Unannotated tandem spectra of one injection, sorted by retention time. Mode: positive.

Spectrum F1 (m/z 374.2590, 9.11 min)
+++ above 50% of base peak: 374.258. ++ 15-50%: 337.205. + below 15%: 131.003,149.012,197.123,243.142,263.236,319.194,338.211,355.221.

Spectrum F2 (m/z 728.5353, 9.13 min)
+++ above 50% of base peak: 374.259,551.397. ++ 15-50%: 337.206,374.761,377.265,551.898. + below 15%: 375.263,378.268,552.404,552.907.

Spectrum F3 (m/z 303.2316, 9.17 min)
+++ above 50% of base peak: 303.231. ++ 15-50%: 85.062,109.107,123.120,133.104,169.100,175.150,221.151,243.178,258.149.

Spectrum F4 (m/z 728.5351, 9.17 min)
+++ above 50% of base peak: 374.256,374.759,377.265. ++ 15-50%: 337.205,378.269,551.394,551.896. + below 15%: 243.141,319.194,552.398.

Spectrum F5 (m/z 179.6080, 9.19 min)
+++ above 50% of base peak: 168.099. ++ 15-50%: 140.083. + below 15%: 109.100,122.050,135.053,140.001,145.090,155.978,159.093,173.121.

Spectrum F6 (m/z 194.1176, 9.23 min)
+++ above 50% of base peak: 194.120. ++ 15-50%: 135.047. + below 15%: 84.080,89.063,116.006,133.061.

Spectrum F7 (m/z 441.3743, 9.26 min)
+++ above 50% of base peak: 337.200,423.358,441.371. ++ 15-50%: 107.090,119.084,161.130,175.150,187.149,189.165,217.196.

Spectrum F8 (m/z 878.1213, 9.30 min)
+++ above 50% of base peak: 441.372,585.416. ++ 15-50%: 145.050,423.363,585.922,586.417. + below 15%: 203.180,217.193,424.361,442.377.

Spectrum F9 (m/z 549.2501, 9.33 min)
+++ above 50% of base peak: 549.248. ++ 15-50%: 184.074,521.253. + below 15%: 405.206,405.354,419.223,420.229,421.241,433.202,522.257.

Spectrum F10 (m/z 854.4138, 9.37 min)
+++ above 50% of base peak: 854.413. ++ 15-50%: 624.400. + below 15%: 554.343,561.386,608.388,622.423,623.418,792.418,793.421,810.423.

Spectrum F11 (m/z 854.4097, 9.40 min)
+++ above 50% of base peak: 854.409. + below 15%: 251.184,501.372,622.391,622.436,623.410,624.394,792.398,809.009,836.388.

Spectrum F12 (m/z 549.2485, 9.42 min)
+++ above 50% of base peak: 549.248. ++ 15-50%: 184.075. + below 15%: 405.357,422.239,435.214,461.198,462.199,521.255,522.257,523.270.

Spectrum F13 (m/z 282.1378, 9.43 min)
+++ above 50% of base peak: 252.126,282.138. ++ 15-50%: 222.115,223.122,229.125,241.124,243.119,264.131. + below 15%: 231.116,242.130.

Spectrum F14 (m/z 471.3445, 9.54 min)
+++ above 50% of base peak: 471.348. ++ 15-50%: 123.045,469.297,469.366. + below 15%: 305.245,313.277,331.225,395.264,468.815,469.268.

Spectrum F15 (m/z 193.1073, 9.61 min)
+++ above 50% of base peak: 135.044. ++ 15-50%: 95.086,97.100,119.019,119.087,160.976,175.145,181.060,181.096,193.110.

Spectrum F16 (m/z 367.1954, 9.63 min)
+++ above 50% of base peak: 367.196. ++ 15-50%: 326.379. + below 15%: 177.162,184.101,207.064,240.857,242.083,259.241,337.209,348.265.

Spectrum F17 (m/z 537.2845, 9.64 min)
+++ above 50% of base peak: 537.286. + below 15%: 104.107,142.029,184.073,376.274,407.225,421.241,437.270,509.298,535.301.

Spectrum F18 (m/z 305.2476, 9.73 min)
+++ above 50% of base peak: 305.251. ++ 15-50%: 95.084,107.087,119.084,193.121. + below 15%: 123.116,149.132,177.164,287.232,288.241.

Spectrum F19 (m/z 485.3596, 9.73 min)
+++ above 50% of base peak: 485.360. ++ 15-50%: 483.359. + below 15%: 165.087,173.023,213.131,234.911,321.281,482.327,482.370,483.296.

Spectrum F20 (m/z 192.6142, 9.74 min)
+++ above 50% of base peak: 181.108. ++ 15-50%: 79.051,107.091,109.100,122.031,130.057,136.992,140.091,157.067,178.097.

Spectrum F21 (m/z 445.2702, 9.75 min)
+++ above 50% of base peak: 165.092,445.266. + below 15%: 109.099,112.103,165.163,195.068,341.234,412.209,443.229,443.324.

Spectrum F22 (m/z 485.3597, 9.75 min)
+++ above 50% of base peak: 483.384,485.360. ++ 15-50%: 183.044. + below 15%: 97.100,127.023,135.083,161.085,176.958,187.135,482.331.

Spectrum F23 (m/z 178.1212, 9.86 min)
+++ above 50% of base peak: 178.123. + below 15%: 81.071,107.057,133.080,133.103,165.067.

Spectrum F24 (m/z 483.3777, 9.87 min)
+++ above 50% of base peak: 483.379. ++ 15-50%: 481.369. + below 15%: 313.274,341.309,439.272,453.368,454.369,480.383,481.325,481.422.

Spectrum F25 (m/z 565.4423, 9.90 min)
+++ above 50% of base peak: 565.444. ++ 15-50%: 562.492,563.267. + below 15%: 295.222,359.388,385.203,423.361,463.310,562.316,563.476.

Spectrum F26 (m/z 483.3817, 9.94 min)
+++ above 50% of base peak: 481.364,483.378. + below 15%: 183.046,187.045,320.080,432.248,452.367,453.361,454.373,481.443.

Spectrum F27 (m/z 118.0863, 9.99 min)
+++ above 50% of base peak: 118.088. + below 15%: 118.064.

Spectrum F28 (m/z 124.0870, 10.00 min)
+++ above 50% of base peak: 124.085. + below 15%: 78.035.

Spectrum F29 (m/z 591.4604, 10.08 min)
+++ above 50% of base peak: 591.459. + below 15%: 293.210,321.241,446.208,460.225,461.233,505.223,506.223,532.242,533.254.

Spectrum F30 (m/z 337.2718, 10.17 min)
+++ above 50% of base peak: 335.259,337.270. ++ 15-50%: 149.012. + below 15%: 168.129,186.782,187.782,205.140,328.264,335.301,335.770.

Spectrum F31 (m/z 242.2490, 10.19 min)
+++ above 50% of base peak: 91.052,232.147. ++ 15-50%: 89.058.

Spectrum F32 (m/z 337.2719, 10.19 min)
+++ above 50% of base peak: 337.272. ++ 15-50%: 204.138,205.146,292.203,335.217,335.256. + below 15%: 83.077,112.064,195.135,335.758.

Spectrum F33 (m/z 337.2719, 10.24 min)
+++ above 50% of base peak: 337.272. + below 15%: 105.057,222.026,294.215,303.245,313.195,331.213,335.245,335.265,335.350.

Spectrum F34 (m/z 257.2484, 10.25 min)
+++ above 50% of base peak: 257.246. ++ 15-50%: 83.045,99.116. + below 15%: 104.106,216.150,217.135,238.115.

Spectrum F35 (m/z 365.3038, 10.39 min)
+++ above 50% of base peak: 363.285,365.307. + below 15%: 149.022,171.069,209.994,260.008,281.101,335.154,348.304,363.377.

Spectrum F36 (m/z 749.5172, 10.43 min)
+++ above 50% of base peak: 749.519. + below 15%: 125.000,184.074,279.070,365.266,407.238,605.511,747.400,747.503,747.601.

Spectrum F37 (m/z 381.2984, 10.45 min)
+++ above 50% of base peak: 381.295. + below 15%: 174.991,189.009,203.014,339.178,339.325,341.175,357.183,379.280,379.332.

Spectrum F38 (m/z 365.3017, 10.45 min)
+++ above 50% of base peak: 363.289,365.300. + below 15%: 142.980,203.082,237.036,260.006,339.213,349.223,358.701,363.240.

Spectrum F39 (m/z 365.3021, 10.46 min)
+++ above 50% of base peak: 363.285,365.300. + below 15%: 185.015,191.001,223.987,247.232,289.127,311.160,321.213,339.220.

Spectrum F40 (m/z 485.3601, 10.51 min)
+++ above 50% of base peak: 483.346,485.358. + below 15%: 123.116,138.089,183.042,384.358,390.206,409.340,482.370,483.265.

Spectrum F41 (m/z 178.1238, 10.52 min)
+++ above 50% of base peak: 178.121. ++ 15-50%: 119.044. + below 15%: 91.051,95.899,141.067.

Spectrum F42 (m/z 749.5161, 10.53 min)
+++ above 50% of base peak: 749.517. + below 15%: 184.072,313.270,337.232,365.246,435.268,436.276,437.279,579.567,746.615.

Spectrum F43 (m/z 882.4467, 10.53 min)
+++ above 50% of base peak: 882.443. ++ 15-50%: 682.390. + below 15%: 235.132,559.374,619.399,620.388,621.388,680.407,681.410,864.435.

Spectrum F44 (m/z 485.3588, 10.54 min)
+++ above 50% of base peak: 483.346,485.358. + below 15%: 91.949,144.974,167.053,336.072,442.755,481.440,482.387,483.262.

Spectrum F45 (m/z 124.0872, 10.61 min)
+++ above 50% of base peak: 124.088. ++ 15-50%: 124.040. + below 15%: 123.055,123.092.

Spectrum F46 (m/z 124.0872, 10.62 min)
+++ above 50% of base peak: 124.087. + below 15%: 115.966.

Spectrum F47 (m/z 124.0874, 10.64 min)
+++ above 50% of base peak: 124.087. + below 15%: 121.014.

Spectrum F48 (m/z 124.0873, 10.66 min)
+++ above 50% of base peak: 124.038,124.088. + below 15%: 123.092,123.119.

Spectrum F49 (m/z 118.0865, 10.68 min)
+++ above 50% of base peak: 118.085. ++ 15-50%: 94.941.

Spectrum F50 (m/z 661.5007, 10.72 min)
+++ above 50% of base peak: 661.501. ++ 15-50%: 337.231. + below 15%: 225.131,338.235,355.265,470.792,647.413,658.424,658.483,659.479.

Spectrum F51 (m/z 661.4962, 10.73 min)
+++ above 50% of base peak: 661.499. ++ 15-50%: 337.236. + below 15%: 338.235,383.149,431.320,495.269,522.498,524.500,658.460,659.484.

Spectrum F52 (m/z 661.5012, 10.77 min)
+++ above 50% of base peak: 337.235,661.503. ++ 15-50%: 347.256. + below 15%: 338.250,348.254,506.495,524.503,551.320,658.480,659.494.

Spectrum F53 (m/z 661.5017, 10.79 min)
+++ above 50% of base peak: 337.237,661.501. + below 15%: 338.239,347.255,365.269,524.506,551.331,658.482,659.466,659.502.

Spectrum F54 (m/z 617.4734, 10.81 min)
+++ above 50% of base peak: 617.471. ++ 15-50%: 319.227,321.242,614.458,615.452. + below 15%: 204.088,205.201,216.071,301.176,312.142.

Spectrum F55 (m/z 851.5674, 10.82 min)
+++ above 50% of base peak: 575.372. ++ 15-50%: 575.873,576.377. + below 15%: 123.124,145.049,409.354,576.306,792.403,810.450,851.555.

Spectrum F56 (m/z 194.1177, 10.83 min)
+++ above 50% of base peak: 135.046,194.120. + below 15%: 152.977.

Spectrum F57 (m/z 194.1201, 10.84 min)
+++ above 50% of base peak: 194.119. ++ 15-50%: 135.045. + below 15%: 85.931,107.049,147.005,153.079,167.071,177.066.

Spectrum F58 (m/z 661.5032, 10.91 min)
+++ above 50% of base peak: 337.233,661.498. ++ 15-50%: 347.262,524.503,525.501,659.482. + below 15%: 312.257,522.487,523.481,659.539.

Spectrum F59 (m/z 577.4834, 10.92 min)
+++ above 50% of base peak: 577.481. ++ 15-50%: 575.391. + below 15%: 109.106,133.107,147.114,184.080,190.138,361.130,541.471,575.484.

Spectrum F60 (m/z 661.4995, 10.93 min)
+++ above 50% of base peak: 522.496,661.499. ++ 15-50%: 216.067,337.234,347.255,495.266,523.495,524.501,659.455. + below 15%: 659.500.

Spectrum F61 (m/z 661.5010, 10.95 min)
+++ above 50% of base peak: 661.500. ++ 15-50%: 524.502. + below 15%: 189.109,294.278,337.229,439.207,495.271,522.487,607.400,659.428.

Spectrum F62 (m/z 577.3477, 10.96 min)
+++ above 50% of base peak: 577.348. + below 15%: 111.117,393.171,508.155,556.450,557.472,574.425,575.322,575.374,575.428.

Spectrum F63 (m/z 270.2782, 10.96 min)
+++ above 50% of base peak: 270.278. + below 15%: 88.079,95.084,113.051,129.098,175.212,208.012,216.133,223.110.

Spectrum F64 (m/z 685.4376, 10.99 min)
+++ above 50% of base peak: 685.433. + below 15%: 262.223,262.258,279.243,346.160,373.274,452.142,506.445,583.257,683.518.

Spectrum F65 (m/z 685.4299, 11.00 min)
+++ above 50% of base peak: 355.262. ++ 15-50%: 217.117,319.217,453.662,459.791,484.404,562.498,591.383,668.502,682.410.

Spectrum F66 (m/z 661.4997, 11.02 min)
+++ above 50% of base peak: 661.501. + below 15%: 149.133,181.164,337.233,347.257,363.258,522.491,523.493,524.504,659.474.

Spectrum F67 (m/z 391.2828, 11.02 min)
+++ above 50% of base peak: 391.277. ++ 15-50%: 364.832,383.875,389.279. + below 15%: 116.072,136.077,148.124,184.042,371.743,389.152.

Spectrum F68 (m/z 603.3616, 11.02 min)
+++ above 50% of base peak: 603.365. + below 15%: 173.125,236.048,276.215,382.205,465.419,467.404,575.508,586.317,600.432.

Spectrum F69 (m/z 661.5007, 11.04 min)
+++ above 50% of base peak: 661.501. ++ 15-50%: 522.486. + below 15%: 216.064,337.237,363.248,523.486,524.508,607.402,621.296,658.495.

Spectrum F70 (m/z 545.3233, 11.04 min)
+++ above 50% of base peak: 545.324. + below 15%: 165.092,166.095,189.974,215.944,298.210,417.369,542.393,543.320,543.382.

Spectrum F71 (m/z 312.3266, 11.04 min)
+++ above 50% of base peak: 312.330. ++ 15-50%: 265.250. + below 15%: 88.079,91.056,95.088,136.015,156.996,230.921,264.787,270.086.

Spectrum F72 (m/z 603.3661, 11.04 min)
+++ above 50% of base peak: 603.362. ++ 15-50%: 601.453. + below 15%: 123.117,170.109,261.142,341.149,465.378,541.138,600.424,601.535.

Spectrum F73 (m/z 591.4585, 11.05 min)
+++ above 50% of base peak: 591.459. + below 15%: 142.938,223.157,521.312,529.368,575.479,588.449,589.351,589.382,589.426.

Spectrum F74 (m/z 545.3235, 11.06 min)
+++ above 50% of base peak: 545.322. + below 15%: 104.111,116.070,137.058,165.091,282.287,414.137,536.027,542.375,543.372.

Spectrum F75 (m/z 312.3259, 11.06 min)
+++ above 50% of base peak: 97.100,107.061,109.097,179.121,211.059,214.150,221.190,266.253,271.165,289.844.

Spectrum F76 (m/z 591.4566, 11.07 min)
+++ above 50% of base peak: 591.459. + below 15%: 104.106,184.070,186.152,379.206,434.749,537.468,588.451,589.368,589.555.

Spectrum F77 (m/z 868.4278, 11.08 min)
+++ above 50% of base peak: 868.431. ++ 15-50%: 622.403,624.387. + below 15%: 562.389,625.430,666.389,684.402,806.433,807.422,824.446.

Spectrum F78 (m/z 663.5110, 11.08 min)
+++ above 50% of base peak: 661.504,663.513. ++ 15-50%: 522.485. + below 15%: 204.167,337.234,495.276,523.483,524.501,551.322,660.496.

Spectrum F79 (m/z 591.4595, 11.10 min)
+++ above 50% of base peak: 591.457. + below 15%: 104.108,135.113,280.202,286.961,491.164,554.289,588.429,589.349,589.434.

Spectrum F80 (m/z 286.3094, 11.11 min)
+++ above 50% of base peak: 286.311. + below 15%: 80.947,123.113,154.137,187.876,193.153,228.899,233.893,246.908,253.908.

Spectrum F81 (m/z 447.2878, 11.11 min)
+++ above 50% of base peak: 447.285. + below 15%: 121.100,133.102,165.091,185.074,317.153,336.183,427.353,428.367,429.365.

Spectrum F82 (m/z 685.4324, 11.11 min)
+++ above 50% of base peak: 685.435. + below 15%: 114.128,133.090,217.119,236.059,302.088,545.524,683.457,683.496,683.550.

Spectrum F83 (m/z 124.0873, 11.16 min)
+++ above 50% of base peak: 124.088. + below 15%: 84.055.

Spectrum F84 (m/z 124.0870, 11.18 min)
+++ above 50% of base peak: 124.087. + below 15%: 116.963.

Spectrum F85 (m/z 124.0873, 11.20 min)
+++ above 50% of base peak: 124.087. + below 15%: 83.059.

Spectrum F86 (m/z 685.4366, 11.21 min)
+++ above 50% of base peak: 685.427. ++ 15-50%: 368.326,670.438. + below 15%: 181.097,225.125,682.539,683.392,683.420,683.489,683.522.

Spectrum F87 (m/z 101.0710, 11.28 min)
+++ above 50% of base peak: 101.071. ++ 15-50%: 100.077,100.516.

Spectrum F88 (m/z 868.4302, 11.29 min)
+++ above 50% of base peak: 868.428. ++ 15-50%: 561.388,806.439,824.431. + below 15%: 501.361,562.398,622.410,623.416,624.388,850.418.

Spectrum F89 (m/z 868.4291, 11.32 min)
+++ above 50% of base peak: 868.430. + below 15%: 501.371,561.391,562.391,563.375,622.404,624.384,624.419,806.421,824.433.

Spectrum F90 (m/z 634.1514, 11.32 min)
+++ above 50% of base peak: 634.149. + below 15%: 216.135,287.005,301.058,371.202,494.492,631.390,631.459,631.525,632.442.

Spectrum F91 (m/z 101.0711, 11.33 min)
+++ above 50% of base peak: 101.071. ++ 15-50%: 98.007.

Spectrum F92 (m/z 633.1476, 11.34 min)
+++ above 50% of base peak: 633.149. + below 15%: 337.183,357.070,371.102,373.099,374.103,494.491,630.510,631.413,631.457.

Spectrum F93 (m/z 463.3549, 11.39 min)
+++ above 50% of base peak: 463.354. + below 15%: 95.086,154.083,224.770,282.234,319.143,433.352,448.351,461.336,461.396.

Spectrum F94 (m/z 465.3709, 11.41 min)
+++ above 50% of base peak: 463.351,465.371. + below 15%: 84.894,171.035,253.105,260.003,382.454,425.076,434.308,443.813.

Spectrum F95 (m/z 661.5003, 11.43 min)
+++ above 50% of base peak: 661.502. + below 15%: 101.075,439.207,495.302,519.443,605.474,658.430,659.341,659.455,659.509.

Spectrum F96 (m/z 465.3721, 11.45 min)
+++ above 50% of base peak: 463.353,465.371. + below 15%: 255.152,343.260,359.218,404.202,434.347,435.365,447.381,463.423.

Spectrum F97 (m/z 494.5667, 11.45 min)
+++ above 50% of base peak: 494.566. + below 15%: 86.095,101.069,184.080,189.164,202.127,368.744,451.278,471.790,492.442.

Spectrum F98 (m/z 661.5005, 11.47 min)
+++ above 50% of base peak: 661.501. + below 15%: 495.263,658.365,658.460,658.498,659.477.

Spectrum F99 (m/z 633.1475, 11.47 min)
+++ above 50% of base peak: 633.149. + below 15%: 126.149,283.048,357.063,371.096,373.101,465.372,494.494,631.475,631.570.

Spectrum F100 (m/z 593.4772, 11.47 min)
+++ above 50% of base peak: 593.474. + below 15%: 81.068,137.132,166.099,167.083,321.242,573.404,577.492,590.372,590.458.

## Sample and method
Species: Mus musculus
Mass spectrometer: maXis
Preparation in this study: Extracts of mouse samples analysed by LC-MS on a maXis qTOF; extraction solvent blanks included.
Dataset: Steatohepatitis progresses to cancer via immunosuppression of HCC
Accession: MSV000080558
